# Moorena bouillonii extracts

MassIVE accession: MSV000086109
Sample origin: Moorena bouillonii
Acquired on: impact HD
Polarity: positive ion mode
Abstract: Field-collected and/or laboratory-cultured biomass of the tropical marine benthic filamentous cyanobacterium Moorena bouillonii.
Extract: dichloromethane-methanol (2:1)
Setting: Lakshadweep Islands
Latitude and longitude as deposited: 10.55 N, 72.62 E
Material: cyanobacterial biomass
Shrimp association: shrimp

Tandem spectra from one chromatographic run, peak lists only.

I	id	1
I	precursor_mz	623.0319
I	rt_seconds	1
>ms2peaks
623.0322 (100)
558.0146 (28)
541.0062 (11)
540.0044 (89)
478.9842 (4)
477.9859 (34)
475.9900 (21)
457.9800 (6)
455.9830 (17)
415.9668 (12)
413.9710 (14)
395.9604 (4)
393.9634 (20)
373.9570 (4)
353.9470 (4)
351.9516 (7)
333.9394 (4)
331.9441 (10)
329.9483 (4)
291.9278 (4)
290.9163 (4)
289.9314 (6)
END

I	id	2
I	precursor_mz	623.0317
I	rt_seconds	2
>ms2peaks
623.0311 (100)
558.0150 (28)
541.0069 (9)
540.0042 (80)
477.9860 (30)
475.9896 (18)
457.9791 (5)
455.9834 (16)
415.9664 (11)
413.9721 (11)
393.9644 (17)
353.9463 (4)
351.9527 (7)
331.9448 (9)
329.9490 (4)
291.9270 (4)
289.9314 (6)
269.9239 (4)
END

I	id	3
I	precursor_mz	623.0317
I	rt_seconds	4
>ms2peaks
623.0320 (100)
558.0153 (26)
541.0081 (9)
540.0044 (79)
477.9857 (31)
475.9905 (18)
457.9783 (5)
455.9831 (17)
415.9679 (12)
413.9713 (11)
395.9613 (4)
393.9645 (18)
373.9563 (4)
353.9473 (4)
351.9522 (7)
331.9442 (10)
290.9158 (4)
289.9310 (5)
269.9241 (4)
END

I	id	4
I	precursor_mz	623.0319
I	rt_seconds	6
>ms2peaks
623.0316 (100)
559.0170 (3)
558.0149 (29)
541.0077 (9)
540.0041 (84)
478.9832 (4)
477.9854 (34)
475.9894 (20)
457.9793 (6)
455.9838 (17)
415.9659 (12)
413.9718 (13)
395.9585 (4)
393.9638 (21)
373.9576 (4)
353.9474 (4)
351.9509 (8)
331.9441 (11)
329.9478 (4)
291.9271 (4)
290.9152 (4)
289.9310 (6)
END

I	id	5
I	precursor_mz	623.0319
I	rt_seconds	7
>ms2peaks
623.0315 (100)
559.0190 (4)
558.0150 (28)
541.0075 (9)
540.0043 (86)
478.9812 (4)
477.9856 (34)
475.9901 (19)
457.9798 (6)
455.9829 (16)
415.9665 (11)
413.9711 (14)
393.9644 (19)
373.9575 (4)
353.9476 (5)
351.9517 (8)
331.9451 (10)
290.9150 (4)
289.9322 (7)
287.9358 (4)
269.9243 (4)
END

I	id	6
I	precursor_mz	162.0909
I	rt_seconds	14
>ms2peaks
162.0880 (5)
120.0748 (9)
102.0626 (9)
95.0390 (9)
94.0355 (100)
93.0268 (8)
70.0327 (22)
END

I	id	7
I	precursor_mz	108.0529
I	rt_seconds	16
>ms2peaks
108.0533 (100)
106.0363 (8)
93.0285 (23)
92.0205 (21)
79.0222 (8)
66.0103 (6)
65.0037 (6)
END

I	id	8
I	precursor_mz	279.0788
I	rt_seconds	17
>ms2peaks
279.0788 (15)
213.0968 (21)
206.0231 (3)
205.0285 (5)
204.0258 (59)
186.0140 (30)
156.9913 (3)
155.9890 (47)
134.0722 (3)
125.0642 (5)
125.0457 (3)
124.0612 (100)
123.0527 (5)
122.0445 (7)
110.0323 (3)
109.0192 (4)
108.0164 (58)
107.0320 (3)
105.0421 (3)
95.0309 (6)
93.0253 (3)
92.0192 (26)
END

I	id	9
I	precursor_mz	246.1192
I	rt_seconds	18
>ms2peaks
227.1380 (5)
226.0728 (3)
214.0908 (12)
187.0969 (9)
186.0930 (100)
178.0092 (2)
172.0759 (17)
168.0272 (4)
165.0749 (2)
158.0513 (2)
156.0477 (2)
155.0564 (2)
154.0524 (28)
153.0461 (3)
148.0534 (3)
144.0739 (2)
135.9963 (3)
131.0605 (2)
130.0598 (2)
130.0406 (5)
128.0447 (3)
126.0540 (2)
126.0107 (5)
124.0599 (2)
121.0584 (4)
120.0543 (35)
106.0429 (2)
105.0419 (4)
103.0261 (6)
102.0625 (11)
98.0316 (15)
95.0189 (2)
91.0252 (3)
84.9972 (7)
70.0308 (7)
END

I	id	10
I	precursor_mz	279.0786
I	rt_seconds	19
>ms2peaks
279.0780 (11)
214.0977 (2)
213.0963 (18)
206.0223 (2)
205.0292 (4)
204.0261 (45)
186.0138 (24)
156.9924 (3)
155.9890 (41)
125.0634 (5)
125.0458 (4)
124.0611 (100)
123.0524 (3)
122.0452 (6)
110.0324 (4)
109.0204 (4)
108.0164 (63)
107.0320 (3)
95.0310 (5)
93.0247 (3)
92.0194 (29)
65.0046 (3)
END

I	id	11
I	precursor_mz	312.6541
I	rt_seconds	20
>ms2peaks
200.1089 (3)
192.0835 (11)
165.0889 (11)
164.0856 (100)
149.0605 (9)
142.0624 (3)
135.0564 (8)
133.0634 (2)
132.0554 (3)
114.0645 (8)
111.9936 (6)
86.0653 (3)
END

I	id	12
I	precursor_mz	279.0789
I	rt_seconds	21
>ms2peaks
279.0772 (8)
277.1514 (4)
277.1078 (4)
277.0033 (4)
261.9860 (6)
215.0230 (4)
213.0944 (19)
204.0254 (30)
201.0242 (4)
196.0709 (4)
195.0406 (4)
187.0159 (6)
186.0134 (20)
165.0047 (4)
158.9478 (4)
155.9891 (36)
149.0332 (7)
145.0798 (6)
135.0557 (6)
134.0722 (10)
128.0364 (5)
124.0612 (100)
123.0580 (5)
122.0458 (6)
117.0443 (4)
111.9952 (4)
110.0322 (4)
108.0162 (41)
107.0551 (5)
105.0415 (20)
96.0382 (4)
95.0258 (5)
93.0244 (4)
92.0197 (31)
91.0241 (6)
81.0383 (4)
END

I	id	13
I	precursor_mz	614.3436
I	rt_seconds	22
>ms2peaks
614.3420 (10)
406.2353 (5)
405.2322 (17)
378.2407 (7)
377.2361 (20)
306.1595 (6)
224.1118 (7)
210.0947 (10)
179.1063 (12)
179.0500 (5)
178.1027 (100)
164.0846 (4)
163.0767 (2)
150.0687 (3)
END

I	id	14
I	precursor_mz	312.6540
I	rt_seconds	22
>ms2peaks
286.0874 (3)
220.0803 (3)
192.0830 (14)
165.0897 (13)
164.0856 (100)
149.0614 (12)
135.0557 (9)
133.0626 (3)
132.0561 (3)
121.0381 (3)
114.0647 (6)
111.9946 (6)
105.0423 (3)
86.0641 (3)
END

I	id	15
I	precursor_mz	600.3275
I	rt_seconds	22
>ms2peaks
600.3276 (6)
558.0072 (3)
392.2193 (5)
391.2159 (17)
364.2169 (4)
363.2235 (23)
359.1850 (2)
337.1439 (2)
331.1749 (2)
293.1456 (6)
292.1418 (23)
211.0945 (2)
210.0953 (22)
179.0484 (8)
178.0996 (2)
173.0414 (2)
166.0897 (4)
165.0879 (12)
164.0855 (100)
151.0714 (5)
150.0679 (13)
137.0333 (2)
121.0391 (2)
99.0135 (4)
END

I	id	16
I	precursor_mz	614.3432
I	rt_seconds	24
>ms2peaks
614.3399 (8)
406.2352 (5)
405.2331 (18)
391.2152 (5)
378.2410 (7)
377.2364 (24)
363.2213 (4)
359.1919 (2)
307.1641 (2)
306.1592 (10)
292.1418 (4)
224.1116 (13)
210.0951 (12)
179.1063 (14)
179.0509 (8)
178.1025 (100)
165.0883 (6)
164.0858 (50)
150.0682 (7)
137.0352 (4)
END

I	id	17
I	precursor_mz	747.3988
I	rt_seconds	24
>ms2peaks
747.3984 (9)
729.3945 (3)
474.2277 (12)
473.2239 (38)
455.2126 (5)
390.2313 (2)
358.1582 (3)
346.2032 (4)
340.1461 (4)
275.1618 (6)
247.1651 (5)
236.0751 (4)
210.0958 (4)
208.0785 (2)
149.0927 (12)
148.0890 (100)
133.0642 (2)
88.0451 (3)
END

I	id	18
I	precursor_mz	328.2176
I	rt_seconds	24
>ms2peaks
328.2167 (38)
271.1421 (5)
179.0865 (8)
178.0785 (2)
163.0562 (3)
139.0387 (9)
111.0526 (6)
108.0484 (11)
107.0448 (100)
106.0368 (7)
94.0353 (19)
END

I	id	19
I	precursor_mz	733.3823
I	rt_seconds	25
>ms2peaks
733.3772 (20)
731.4279 (32)
730.4247 (60)
716.3859 (6)
715.3735 (10)
698.3966 (7)
487.2343 (7)
475.2268 (9)
474.2274 (22)
473.2251 (100)
456.1987 (5)
455.2123 (21)
398.1670 (6)
392.1529 (5)
376.2190 (6)
374.1515 (11)
360.1305 (7)
358.1558 (7)
342.1121 (5)
340.1445 (19)
332.1867 (11)
312.1503 (12)
308.1143 (8)
298.1278 (10)
280.1144 (5)
261.1486 (20)
236.0808 (14)
234.1547 (9)
233.1479 (20)
215.0707 (9)
210.0955 (16)
208.0842 (8)
134.0714 (57)
131.0238 (6)
98.0295 (6)
88.0447 (22)
END

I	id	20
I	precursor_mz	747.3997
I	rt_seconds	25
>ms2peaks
747.3980 (7)
729.3909 (2)
487.2406 (6)
474.2281 (10)
473.2241 (26)
455.2126 (4)
358.1557 (3)
346.2037 (3)
340.1442 (4)
275.1632 (4)
247.1655 (6)
236.0775 (4)
210.0954 (3)
208.0790 (2)
176.0509 (3)
149.0922 (13)
148.0891 (100)
134.0702 (4)
133.0648 (3)
88.0446 (6)
END

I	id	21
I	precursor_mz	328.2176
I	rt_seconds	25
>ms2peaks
328.2169 (34)
271.1446 (4)
179.0874 (7)
178.0793 (4)
163.0543 (4)
161.0711 (2)
139.0380 (8)
111.0535 (5)
108.0484 (8)
107.0447 (100)
106.0384 (5)
94.0351 (19)
END

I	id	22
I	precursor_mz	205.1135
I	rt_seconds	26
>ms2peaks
149.0953 (3)
148.0893 (8)
146.0737 (4)
135.0785 (5)
134.0717 (28)
122.0683 (10)
121.0622 (100)
120.0547 (11)
106.0354 (7)
END

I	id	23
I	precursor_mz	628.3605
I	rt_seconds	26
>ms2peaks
628.3608 (10)
625.0325 (4)
420.2470 (2)
419.2460 (8)
406.2361 (4)
405.2308 (12)
392.2558 (4)
391.2527 (15)
378.2397 (4)
377.2368 (15)
320.1765 (4)
306.1595 (3)
224.1121 (14)
210.0940 (5)
179.1061 (14)
179.0506 (4)
178.1029 (100)
164.0856 (3)
163.0774 (2)
150.0682 (5)
137.0361 (3)
END

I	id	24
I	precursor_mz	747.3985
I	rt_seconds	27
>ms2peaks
747.3976 (14)
730.3943 (4)
729.3878 (7)
611.3325 (5)
586.3130 (3)
489.2478 (5)
488.2435 (31)
487.2411 (100)
473.2226 (9)
470.2336 (5)
469.2274 (15)
376.2144 (13)
372.1733 (11)
355.1679 (4)
354.1619 (18)
333.1910 (4)
332.1857 (22)
326.1650 (5)
312.1477 (3)
308.1175 (5)
262.1487 (4)
261.1459 (15)
250.0936 (13)
234.1531 (4)
233.1500 (27)
224.1115 (17)
222.0969 (6)
176.0500 (8)
150.0690 (5)
148.0891 (26)
144.0414 (4)
135.0750 (6)
134.0716 (56)
131.0240 (4)
98.0305 (4)
88.0449 (14)
END

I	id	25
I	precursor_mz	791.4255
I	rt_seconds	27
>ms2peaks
791.4262 (10)
474.2261 (7)
473.2240 (29)
455.2112 (4)
390.2319 (3)
358.1574 (2)
340.1444 (3)
319.1916 (4)
291.1936 (4)
236.0768 (2)
179.1057 (12)
178.1025 (100)
88.0446 (3)
END

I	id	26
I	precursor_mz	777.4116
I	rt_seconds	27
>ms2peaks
777.4088 (20)
759.4087 (8)
758.4197 (12)
726.3893 (8)
690.3521 (8)
645.3591 (6)
644.3608 (23)
643.3575 (90)
611.3312 (9)
487.2422 (11)
475.2314 (5)
474.2282 (30)
473.2246 (100)
455.2129 (20)
420.2436 (7)
406.1814 (13)
388.1653 (21)
376.2156 (14)
374.1519 (13)
358.1559 (13)
356.1364 (15)
340.1443 (11)
312.1433 (12)
308.1171 (5)
305.1758 (12)
278.1832 (6)
277.1808 (20)
236.0772 (14)
215.0705 (7)
210.0952 (13)
197.0601 (5)
176.0490 (7)
165.0894 (15)
164.0857 (99)
98.0310 (6)
88.0452 (17)
END

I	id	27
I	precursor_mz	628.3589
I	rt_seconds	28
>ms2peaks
628.3584 (13)
626.0390 (3)
625.0315 (11)
569.1902 (3)
568.1949 (9)
567.1921 (9)
420.2573 (3)
419.2495 (7)
406.2365 (4)
405.2328 (12)
401.0870 (3)
393.0798 (2)
392.2564 (4)
391.2493 (9)
378.2368 (6)
377.2376 (17)
367.1226 (5)
340.1293 (4)
339.1270 (16)
306.1616 (4)
224.1120 (22)
213.0508 (3)
210.0941 (5)
201.0498 (5)
201.0150 (4)
193.0678 (2)
184.0230 (4)
179.1076 (13)
179.0487 (4)
178.1027 (100)
164.0856 (20)
150.0678 (7)
147.0190 (3)
139.0895 (8)
121.0723 (3)
95.0566 (3)
END

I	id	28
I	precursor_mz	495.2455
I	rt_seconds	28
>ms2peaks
287.1354 (7)
286.1319 (30)
230.1025 (4)
205.0876 (12)
204.0842 (99)
165.0891 (12)
164.0858 (100)
156.0805 (2)
149.0604 (4)
132.0561 (2)
131.0241 (5)
83.0178 (5)
END

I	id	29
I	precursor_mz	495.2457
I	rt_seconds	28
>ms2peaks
287.1351 (6)
286.1315 (28)
230.1021 (4)
205.0877 (13)
204.0841 (94)
165.0890 (12)
164.0857 (100)
156.0796 (3)
149.0604 (5)
132.0557 (2)
131.0239 (6)
83.0174 (5)
END

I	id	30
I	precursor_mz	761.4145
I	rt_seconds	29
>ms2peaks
761.4132 (11)
743.4014 (3)
489.2468 (2)
488.2430 (12)
487.2399 (36)
470.2314 (3)
469.2300 (5)
390.2339 (2)
372.1721 (5)
354.1627 (5)
346.2050 (5)
308.1169 (2)
275.1624 (5)
250.0922 (4)
247.1656 (6)
224.1116 (4)
222.0949 (3)
149.0926 (11)
148.0890 (100)
133.0635 (3)
88.0452 (4)
END

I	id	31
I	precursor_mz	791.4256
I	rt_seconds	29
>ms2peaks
791.4222 (8)
487.2386 (3)
474.2282 (6)
473.2245 (20)
390.2322 (2)
340.1443 (2)
319.1901 (3)
291.1935 (3)
210.0955 (2)
179.1058 (13)
178.1026 (100)
88.0446 (2)
END

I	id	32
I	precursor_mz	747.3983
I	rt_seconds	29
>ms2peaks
747.4037 (10)
730.3875 (9)
729.3843 (15)
612.3328 (7)
611.3258 (12)
489.2411 (8)
488.2413 (40)
487.2391 (100)
473.2217 (6)
470.2282 (7)
469.2272 (21)
376.2136 (5)
372.1717 (12)
358.1523 (6)
356.1387 (9)
354.1593 (14)
333.1882 (6)
332.1866 (22)
326.1629 (8)
312.1480 (5)
308.1140 (9)
262.1498 (6)
261.1459 (14)
251.0921 (6)
250.0936 (13)
233.1499 (38)
224.1109 (19)
222.0966 (17)
176.0519 (8)
164.0844 (15)
150.0687 (5)
148.0894 (15)
134.0717 (55)
131.0223 (9)
98.0298 (7)
88.0448 (14)
END

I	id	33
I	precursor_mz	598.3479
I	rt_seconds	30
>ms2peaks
558.0081 (5)
529.3080 (6)
390.2446 (6)
389.2343 (21)
375.2214 (12)
362.2412 (11)
361.2420 (31)
348.2325 (7)
347.2253 (13)
343.1604 (6)
309.0727 (5)
290.1625 (11)
276.1464 (7)
224.1131 (14)
210.0946 (17)
194.0972 (6)
180.0854 (6)
151.0687 (6)
150.0695 (21)
149.0923 (15)
148.0891 (100)
135.0737 (7)
134.0716 (30)
END

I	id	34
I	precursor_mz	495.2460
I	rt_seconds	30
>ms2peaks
287.1349 (8)
286.1312 (38)
230.1011 (2)
205.0876 (9)
204.0841 (61)
165.0890 (12)
164.0856 (100)
156.0798 (15)
149.0605 (5)
132.0558 (2)
132.0277 (3)
131.0240 (32)
103.0257 (2)
83.0176 (4)
END

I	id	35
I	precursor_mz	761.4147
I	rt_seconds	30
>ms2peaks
761.4136 (9)
488.2440 (9)
487.2406 (35)
469.2296 (6)
390.2310 (2)
372.1726 (5)
354.1605 (5)
346.2038 (4)
326.1656 (2)
275.1628 (6)
250.0932 (4)
247.1646 (6)
224.1115 (5)
222.0978 (2)
149.0922 (12)
148.0890 (100)
133.0641 (3)
88.0447 (4)
END

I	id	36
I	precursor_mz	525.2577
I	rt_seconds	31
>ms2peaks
287.1351 (9)
286.1317 (43)
230.1021 (3)
205.0874 (14)
204.0843 (100)
179.0500 (6)
161.0382 (3)
133.0403 (5)
83.0176 (4)
END

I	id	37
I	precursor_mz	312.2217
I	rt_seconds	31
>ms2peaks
220.1609 (18)
219.1578 (100)
204.1284 (3)
203.1254 (19)
94.0351 (7)
END

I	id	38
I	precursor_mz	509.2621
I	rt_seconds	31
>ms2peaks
287.1353 (6)
286.1314 (31)
230.1019 (3)
205.0873 (12)
204.0841 (90)
179.1058 (12)
178.1026 (100)
163.0779 (4)
83.0174 (5)
END

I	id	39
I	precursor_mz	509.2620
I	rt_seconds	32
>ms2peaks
287.1352 (6)
286.1318 (30)
230.1016 (3)
205.0875 (11)
204.0842 (84)
179.1061 (12)
178.1027 (100)
163.0781 (5)
156.0799 (2)
131.0241 (5)
83.0176 (5)
END

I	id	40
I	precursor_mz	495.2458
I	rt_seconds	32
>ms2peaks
287.1348 (10)
286.1316 (52)
244.1193 (2)
205.0870 (3)
204.0842 (27)
165.0891 (11)
164.0856 (100)
157.0840 (2)
156.0794 (27)
149.0604 (5)
132.0564 (2)
132.0276 (5)
131.0243 (62)
103.0259 (5)
END
